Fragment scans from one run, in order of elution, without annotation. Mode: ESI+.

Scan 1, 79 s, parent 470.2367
# s (> 30 %)
86.058 / 90.058 / 124.072 / 129.102 / 136.078 / 147.079 / 155.081 / 187.111 / 197.101 / 203.145 / 212.102 / 253.160 / 277.072 / 281.153 / 292.124 / 299.156 / 323.061 / 355.207 / 361.689 / 384.194 / 427.236 / 468.208

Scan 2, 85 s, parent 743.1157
# s (> 30 %)
622.029
# m (5–30 %)
105.071 / 122.098 / 540.007 / 623.029
# w (≤ 5 %)
173.134 / 186.079 / 225.098 / 391.071 / 435.968 / 478.149 / 608.334

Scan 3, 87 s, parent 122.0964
# s (> 30 %)
77.038 / 79.054 / 95.049 / 103.054 / 105.070
# m (5–30 %)
78.022 / 80.057 / 93.068 / 103.138 / 104.059 / 105.045 / 106.075
# w (≤ 5 %)
78.036 / 78.046 / 81.033 / 91.054 / 99.952 / 120.079

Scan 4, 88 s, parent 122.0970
# s (> 30 %)
77.039 / 79.053 / 95.048 / 103.055 / 105.070
# m (5–30 %)
78.988 / 84.962 / 91.056 / 104.056 / 105.044 / 106.074 / 120.085
# w (≤ 5 %)
78.047 / 93.074 / 102.046

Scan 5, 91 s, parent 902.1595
# s (> 30 %)
136.076 / 182.080 / 281.151
# m (5–30 %)
120.083 / 229.049 / 242.099 / 243.133 / 263.144 / 278.079 / 280.143 / 282.088 / 282.149 / 318.114 / 510.218 / 573.958 / 622.033 / 623.050 / 674.025 / 674.994 / 677.688 / 687.944 / 703.149

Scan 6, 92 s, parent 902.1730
# s (> 30 %)
281.148
# m (5–30 %)
120.080 / 136.075 / 182.079 / 264.133 / 279.129 / 282.152 / 299.119 / 386.141 / 498.440 / 572.984 / 622.032 / 623.032 / 635.160 / 646.378 / 673.358
# w (≤ 5 %)
123.045 / 325.131 / 479.460 / 534.190 / 640.532 / 654.072

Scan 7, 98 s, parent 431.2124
# s (> 30 %)
86.061 / 171.076 / 234.114 / 280.117 / 281.121 / 318.132
# m (5–30 %)
86.094 / 116.074 / 120.081 / 130.056 / 131.059 / 143.082 / 148.061 / 173.057 / 199.147 / 205.085 / 211.113 / 216.106 / 227.138 / 244.094 / 262.115 / 301.003

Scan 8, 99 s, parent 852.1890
# s (> 30 %)
86.096 / 229.158 / 231.171 / 622.030
# m (5–30 %)
230.157 / 232.173 / 623.044
# w (≤ 5 %)
600.672 / 644.006

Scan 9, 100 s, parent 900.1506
# s (> 30 %)
279.135
# m (5–30 %)
116.070 / 136.076 / 137.079 / 262.110 / 280.139
# w (≤ 5 %)
281.139

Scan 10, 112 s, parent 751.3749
# s (> 30 %)
751.372
# m (5–30 %)
132.056 / 147.121 / 148.063 / 226.155 / 282.035 / 313.198 / 319.129 / 349.084 / 352.163 / 380.155 / 394.685 / 483.138 / 526.304 / 577.305 / 583.723 / 603.479 / 604.784 / 606.067 / 635.953 / 639.263 / 645.897

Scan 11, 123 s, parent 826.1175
# s (> 30 %)
188.071 / 622.030
# m (5–30 %)
146.060 / 189.074 / 205.097 / 623.034

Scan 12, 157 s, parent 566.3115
# s (> 30 %)
169.134 / 197.129 / 338.136 / 409.208 / 437.202 / 525.315
# m (5–30 %)
155.082 / 170.138 / 173.094 / 241.084 / 310.213 / 312.167 / 329.194 / 339.140 / 410.213 / 410.247 / 438.208 / 446.274 / 446.777 / 526.315 / 550.288
# w (≤ 5 %)
213.090

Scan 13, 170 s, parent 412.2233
# s (> 30 %)
120.081
# m (5–30 %)
86.094 / 89.025 / 121.082 / 146.096 / 158.104 / 169.131 / 170.139 / 177.057 / 182.031 / 203.121 / 211.143 / 232.098 / 251.122 / 252.130 / 288.097
# w (≤ 5 %)
113.075 / 129.103 / 166.056 / 213.027 / 221.132 / 263.139

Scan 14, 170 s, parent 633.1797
# s (> 30 %)
633.180
# m (5–30 %)
303.085 / 331.101 / 483.113
# w (≤ 5 %)
86.095 / 118.067 / 129.104 / 153.017 / 177.058 / 219.018 / 232.055 / 245.127 / 304.088 / 325.068 / 333.105 / 341.041 / 343.078 / 359.044 / 377.049 / 462.226 / 487.126 / 631.157

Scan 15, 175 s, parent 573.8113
# s (> 30 %)
116.071 / 187.107
# m (5–30 %)
110.074 / 197.046 / 211.145 / 223.155 / 229.156 / 242.152 / 318.127 / 323.153 / 342.184 / 345.133 / 462.293 / 466.235 / 470.973 / 494.235 / 495.238 / 526.211 / 526.274 / 571.295 / 572.031 / 572.242

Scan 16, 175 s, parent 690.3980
# s (> 30 %)
213.123
# m (5–30 %)
201.124 / 211.145 / 214.130 / 332.166 / 360.195 / 633.855 / 634.354
# w (≤ 5 %)
116.070 / 251.119 / 312.188 / 451.225 / 479.231 / 527.798 / 576.278

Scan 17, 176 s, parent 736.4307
# s (> 30 %)
213.122
# m (5–30 %)
101.072 / 116.068 / 120.079 / 148.116 / 200.135 / 229.119 / 253.119 / 257.129 / 268.096 / 312.184 / 378.210 / 401.056 / 413.086 / 447.184 / 468.316 / 469.735 / 551.241 / 557.557 / 624.073 / 664.079 / 696.419

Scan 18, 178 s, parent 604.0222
# s (> 30 %)
213.124
# m (5–30 %)
145.094 / 169.136 / 182.028 / 214.123 / 227.097 / 296.193 / 298.173 / 340.171 / 341.171 / 383.406 / 394.967 / 408.265 / 436.234 / 443.168 / 453.246 / 503.757 / 522.294 / 537.793 / 566.335 / 567.331 / 602.343

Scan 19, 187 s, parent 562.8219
# s (> 30 %)
245.115
# m (5–30 %)
120.081 / 171.149 / 186.088 / 195.112 / 196.115 / 199.142 / 200.149 / 201.133 / 218.135 / 228.131 / 240.139 / 246.115 / 282.119 / 313.699 / 342.186 / 355.162 / 358.211 / 361.227 / 538.341 / 541.246 / 561.159

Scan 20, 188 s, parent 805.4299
# s (> 30 %)
213.124
# m (5–30 %)
84.046 / 155.080 / 173.089 / 197.126 / 204.088 / 214.129 / 342.191 / 414.218 / 425.903 / 453.246 / 473.187 / 477.234 / 563.310 / 579.090 / 593.172 / 595.604 / 622.023 / 627.819 / 644.013 / 767.403 / 777.745

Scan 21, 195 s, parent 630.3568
# s (> 30 %)
229.157
# m (5–30 %)
86.099 / 110.074 / 128.073 / 199.145 / 209.097 / 227.101 / 230.159 / 237.082 / 251.157 / 290.086 / 347.117 / 365.204 / 439.292 / 440.994 / 441.160 / 458.187 / 500.256 / 571.268 / 583.324 / 597.765 / 628.335

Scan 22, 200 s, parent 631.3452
# s (> 30 %)
229.157
# m (5–30 %)
86.098 / 110.072 / 178.162 / 181.098 / 187.107 / 197.124 / 215.103 / 230.158 / 231.159 / 331.171 / 364.227 / 437.000 / 457.257 / 461.285 / 465.043 / 565.324 / 608.312
# w (≤ 5 %)
159.067 / 164.033 / 183.148 / 285.164

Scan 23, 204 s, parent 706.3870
# s (> 30 %)
104.054 / 199.144 / 306.148 / 311.084 / 333.066 / 583.319
# m (5–30 %)
171.148 / 207.086 / 298.217 / 343.188 / 355.045 / 391.217 / 416.988 / 455.285 / 459.538 / 488.285 / 532.239 / 565.167 / 599.178 / 643.997 / 659.092 / 682.385

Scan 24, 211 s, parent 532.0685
# s (> 30 %)
182.027
# m (5–30 %)
94.064 / 183.033 / 532.063
# w (≤ 5 %)
138.035 / 139.039 / 195.035 / 196.039 / 239.061 / 241.080 / 279.080 / 286.080 / 317.042 / 319.058 / 369.065 / 383.077 / 404.467 / 455.109 / 530.042 / 530.067

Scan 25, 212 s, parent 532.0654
# s (> 30 %)
182.028 / 532.067
# m (5–30 %)
94.066 / 138.038 / 183.025 / 184.026 / 195.031 / 286.074 / 350.101 / 455.118 / 486.056 / 490.066 / 530.057
# w (≤ 5 %)
209.092 / 211.111 / 243.075 / 280.106 / 306.105 / 320.952 / 412.978 / 487.056 / 488.076

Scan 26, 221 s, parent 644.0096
# s (> 30 %)
644.006
# m (5–30 %)
147.077 / 182.933 / 251.996 / 260.161 / 261.165 / 278.061 / 295.150 / 328.226 / 336.160 / 339.001 / 386.162 / 399.211 / 475.034 / 488.994 / 497.910 / 539.698 / 599.939 / 602.012 / 604.553 / 617.350 / 642.148

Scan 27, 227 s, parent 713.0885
# s (> 30 %)
182.029
# m (5–30 %)
80.052 / 138.037 / 161.030 / 184.028 / 184.076 / 228.079 / 255.962 / 262.121 / 274.104 / 288.116 / 363.056 / 377.190 / 381.388 / 440.066 / 440.961 / 441.087 / 472.112 / 545.611 / 585.047 / 588.538 / 713.079

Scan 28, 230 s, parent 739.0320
# s (> 30 %)
388.993 / 407.000 / 570.014
# m (5–30 %)
102.057 / 120.084 / 204.014 / 270.893 / 318.850 / 363.013 / 368.929 / 389.995 / 408.994 / 425.018 / 437.147 / 456.810 / 540.259 / 581.080 / 591.286 / 604.186 / 616.786 / 639.369 / 702.934

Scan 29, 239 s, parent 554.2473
# s (> 30 %)
554.246
# m (5–30 %)
536.233
# w (≤ 5 %)
158.032 / 182.033 / 204.007 / 205.013 / 209.086 / 239.065 / 277.204 / 349.770 / 355.266 / 395.267 / 413.271 / 437.929 / 446.702 / 481.201 / 484.253 / 499.306 / 500.211 / 518.214 / 537.238 / 538.246

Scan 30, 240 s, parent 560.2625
# s (> 30 %)
560.264
# m (5–30 %)
554.253
# w (≤ 5 %)
117.072 / 185.135 / 241.016 / 283.210 / 337.253 / 363.918 / 375.181 / 423.151 / 424.149 / 428.962 / 461.221 / 471.107 / 471.439 / 498.158 / 516.034 / 520.200 / 522.248 / 536.255 / 555.269 / 557.256

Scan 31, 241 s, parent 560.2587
# s (> 30 %)
560.262
# m (5–30 %)
150.972 / 171.004 / 193.010 / 267.101 / 271.166 / 274.051 / 320.024 / 339.257 / 360.005 / 373.967 / 415.929 / 445.235 / 445.277 / 457.957 / 458.963 / 461.228 / 554.246 / 557.256 / 557.359 / 558.208 / 558.254

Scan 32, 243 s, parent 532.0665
# s (> 30 %)
150.037 / 182.028 / 349.035 / 363.050
# m (5–30 %)
97.992 / 99.986 / 136.022 / 180.010 / 183.033 / 192.079 / 203.997 / 250.069 / 272.065 / 277.076 / 289.062 / 298.814 / 318.874 / 319.070 / 338.080 / 365.051 / 430.833 / 532.063

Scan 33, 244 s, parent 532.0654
# s (> 30 %)
182.027 / 363.048
# m (5–30 %)
124.016 / 135.010 / 138.038 / 150.039 / 151.041 / 166.034 / 184.031 / 200.054 / 222.060 / 272.991 / 286.076 / 288.996 / 297.131 / 325.022 / 330.093 / 364.050 / 365.045 / 381.152 / 487.263 / 530.040

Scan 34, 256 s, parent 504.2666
# s (> 30 %)
504.270
# m (5–30 %)
111.035 / 148.080 / 201.045 / 231.920 / 239.124 / 248.980 / 264.862 / 303.115 / 331.209 / 350.406 / 371.122 / 371.950 / 399.057 / 441.116 / 468.245 / 476.272 / 476.897 / 486.252 / 487.252 / 497.255 / 502.298

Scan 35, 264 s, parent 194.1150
# s (> 30 %)
107.050 / 135.044
# m (5–30 %)
85.946 / 113.963 / 114.918 / 127.010 / 130.912 / 133.072 / 136.936 / 140.982 / 141.976 / 148.099 / 149.962 / 150.978 / 164.036 / 171.047 / 179.078 / 179.920
# w (≤ 5 %)
86.944 / 194.117

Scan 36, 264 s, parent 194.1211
# s (> 30 %)
107.049 / 135.044
# m (5–30 %)
82.067 / 84.964 / 90.902 / 92.056 / 101.020 / 121.956 / 124.110 / 134.919 / 134.968 / 149.942 / 162.076 / 168.927 / 180.913
# w (≤ 5 %)
109.955 / 136.928

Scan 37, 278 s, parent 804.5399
# s (> 30 %)
804.543
# m (5–30 %)
292.960 / 338.861 / 346.949 / 403.210 / 477.793 / 567.322 / 571.714 / 574.851 / 577.262 / 602.426 / 609.285 / 613.003 / 622.039 / 635.702 / 640.371 / 706.958 / 717.602 / 718.274 / 723.483 / 760.342 / 767.487

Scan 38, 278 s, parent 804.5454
# s (> 30 %)
804.545
# m (5–30 %)
119.032 / 136.080 / 184.020 / 184.070 / 207.117 / 208.138 / 274.142 / 354.777 / 359.054 / 375.783 / 420.872 / 427.210 / 439.166 / 474.553 / 484.774 / 498.785 / 509.945 / 534.867 / 552.925 / 658.211 / 743.944

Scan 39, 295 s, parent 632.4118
# s (> 30 %)
355.264 / 465.252
# m (5–30 %)
245.155 / 356.269 / 373.274 / 374.277 / 410.256 / 431.281 / 447.245 / 466.259 / 483.267
# w (≤ 5 %)
337.253 / 357.275 / 448.242

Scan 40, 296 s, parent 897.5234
# s (> 30 %)
489.236 / 490.237 / 491.237
# m (5–30 %)
431.277 / 432.277 / 453.256 / 465.260 / 857.532 / 861.546
# w (≤ 5 %)
80.948 / 82.945 / 449.282 / 454.270 / 548.756 / 624.118 / 650.364 / 855.520 / 856.521 / 862.548 / 874.480

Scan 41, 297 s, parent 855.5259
# s (> 30 %)
447.243 / 465.254 / 855.529
# m (5–30 %)
355.265 / 414.300 / 431.279 / 448.253 / 450.312 / 466.256 / 483.262
# w (≤ 5 %)
120.080 / 276.304 / 337.247 / 415.308 / 432.307 / 438.486 / 451.231 / 461.233 / 467.249 / 739.313 / 765.793 / 790.824

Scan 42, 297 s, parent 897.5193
# s (> 30 %)
489.235 / 490.236 / 491.231
# m (5–30 %)
80.949 / 355.263 / 431.280 / 432.284 / 453.262 / 465.243 / 855.526 / 858.547 / 861.549
# w (≤ 5 %)
356.280 / 373.274 / 490.324 / 492.240 / 501.711 / 659.347 / 661.937 / 856.536 / 857.532 / 862.556

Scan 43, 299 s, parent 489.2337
# s (> 30 %)
429.234 / 447.238 / 465.249
# m (5–30 %)
80.949 / 107.085 / 124.076 / 158.109 / 213.167 / 221.091 / 302.858 / 319.246 / 338.281 / 362.107 / 393.206 / 395.753 / 411.214 / 431.186 / 433.238 / 453.260 / 466.034 / 466.258 / 483.250

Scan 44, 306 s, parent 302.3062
# s (> 30 %)
302.308
# m (5–30 %)
88.074 / 106.085 / 284.297
# w (≤ 5 %)
84.961 / 99.986 / 102.087 / 158.981 / 165.945 / 180.043 / 184.980 / 186.219 / 208.952 / 213.007 / 229.932 / 255.107 / 258.286 / 278.111 / 283.034 / 283.782 / 285.303 / 293.911

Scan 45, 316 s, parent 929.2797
# s (> 30 %)
308.257
# m (5–30 %)
172.987 / 189.084 / 297.796 / 309.264 / 377.954 / 409.920 / 411.193 / 423.170 / 433.347 / 457.236 / 547.267 / 643.964 / 644.008 / 693.011 / 723.589 / 727.307 / 748.339 / 775.975 / 801.016 / 805.957 / 848.852

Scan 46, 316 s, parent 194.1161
# s (> 30 %)
107.048 / 135.044
# m (5–30 %)
122.075 / 130.066 / 136.931 / 143.947 / 156.886 / 169.947 / 170.919 / 188.923 / 192.110
# w (≤ 5 %)
103.946 / 107.094 / 108.051 / 113.909 / 118.980 / 163.081

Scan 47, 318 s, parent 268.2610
# s (> 30 %)
102.126 / 186.222 / 223.201
# m (5–30 %)
90.903 / 116.141 / 118.995 / 136.931 / 144.173 / 156.897 / 171.036 / 178.887 / 184.073 / 184.200 / 191.884 / 199.068 / 202.924 / 206.922 / 209.023 / 212.877 / 221.858 / 224.871 / 259.147

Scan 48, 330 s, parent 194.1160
# s (> 30 %)
107.049 / 135.044
# m (5–30 %)
98.059 / 98.988 / 105.068 / 118.943 / 121.006 / 122.079 / 126.974 / 129.069 / 136.051 / 137.112 / 149.057 / 149.108 / 156.912 / 182.912 / 188.922 / 188.969
# w (≤ 5 %)
95.049 / 116.927 / 121.030 / 194.116

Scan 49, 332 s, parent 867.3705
# s (> 30 %)
453.168
# m (5–30 %)
454.174 / 455.164
# w (≤ 5 %)
215.137 / 298.186 / 385.022 / 437.194 / 451.190 / 453.024 / 456.187 / 457.189 / 472.170 / 486.971 / 592.980 / 723.870

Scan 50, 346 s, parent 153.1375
# s (> 30 %)
153.139
# m (5–30 %)
90.951 / 96.083 / 98.086 / 100.940 / 108.019 / 111.094 / 118.919 / 122.083 / 125.103
# w (≤ 5 %)
92.900

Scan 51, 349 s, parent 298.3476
# s (> 30 %)
186.221 / 298.350
# m (5–30 %)
84.961 / 96.922 / 100.022 / 102.135 / 133.099 / 136.934 / 170.931 / 172.953 / 187.226 / 193.919 / 194.953 / 197.119 / 199.064 / 214.923 / 229.076 / 230.876 / 250.916 / 270.279 / 275.115 / 283.236

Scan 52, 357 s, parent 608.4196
# s (> 30 %)
357.279
# m (5–30 %)
339.267 / 358.282 / 403.265 / 412.277 / 431.246 / 449.257 / 450.260 / 467.271
# w (≤ 5 %)
215.180 / 261.186 / 275.200 / 359.287 / 394.267 / 432.251 / 468.273

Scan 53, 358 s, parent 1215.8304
# s (> 30 %)
823.539 / 824.543
# m (5–30 %)
431.257 / 825.547
# w (≤ 5 %)
826.544 / 827.532

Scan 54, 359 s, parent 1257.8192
# s (> 30 %)
473.242 / 475.239
# m (5–30 %)
474.246 / 476.239 / 865.528
# w (≤ 5 %)
829.552 / 866.536 / 867.537

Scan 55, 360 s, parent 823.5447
# s (> 30 %)
431.256 / 437.196 / 449.258 / 467.270
# m (5–30 %)
353.076 / 357.280 / 415.293 / 429.203 / 431.210 / 432.258 / 433.259 / 437.263 / 447.246 / 448.241 / 450.259 / 468.277 / 600.374 / 618.393 / 627.398 / 627.886 / 689.405 / 821.521

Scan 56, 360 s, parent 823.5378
# s (> 30 %)
431.251 / 823.534
# m (5–30 %)
357.282 / 428.820 / 430.239 / 432.255 / 435.244 / 437.198 / 447.253 / 449.253 / 450.256 / 467.270 / 566.546 / 593.378 / 600.366 / 609.391 / 619.382 / 627.391
# w (≤ 5 %)
377.231 / 413.286 / 463.735 / 687.703

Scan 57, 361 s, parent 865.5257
# s (> 30 %)
473.240 / 475.236
# m (5–30 %)
80.948 / 98.038 / 172.994 / 331.155 / 437.263 / 449.263 / 474.245 / 475.792 / 476.241 / 476.293 / 476.795 / 481.249 / 506.682 / 627.904 / 633.702 / 635.877 / 665.360 / 767.836 / 823.522 / 824.543

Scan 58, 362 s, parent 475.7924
# s (> 30 %)
80.948 / 82.943 / 280.151 / 415.279 / 431.248 / 432.251 / 437.270 / 449.259 / 467.275
# m (5–30 %)
104.105 / 158.037 / 166.965 / 171.140 / 184.073 / 214.934 / 240.102 / 281.151 / 289.156 / 319.195 / 389.218 / 413.233 / 450.254

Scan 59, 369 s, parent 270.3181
# s (> 30 %)
186.221 / 270.317
# m (5–30 %)
80.947 / 125.095 / 138.972 / 166.155 / 170.958 / 172.908 / 172.979 / 175.145 / 184.109 / 187.232 / 188.994 / 203.181 / 210.036 / 211.064 / 213.022 / 213.065 / 214.906 / 222.139 / 255.151 / 257.112

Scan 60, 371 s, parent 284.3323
# s (> 30 %)
284.334
# m (5–30 %)
94.058 / 119.085 / 134.068 / 145.098 / 172.862 / 208.888 / 219.114 / 229.854 / 241.029 / 244.129 / 257.270 / 269.225
# w (≤ 5 %)
243.134

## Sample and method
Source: Bacteroides stercoris
Instrument: maXis
Material: bacterial culture
Method: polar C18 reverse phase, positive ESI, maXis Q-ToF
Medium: fecal culture medium with bile salts
Time: 72 h anaerobic incubation
Strain: Bacteroides stercoris CC31F
Extract: methanol
Dataset: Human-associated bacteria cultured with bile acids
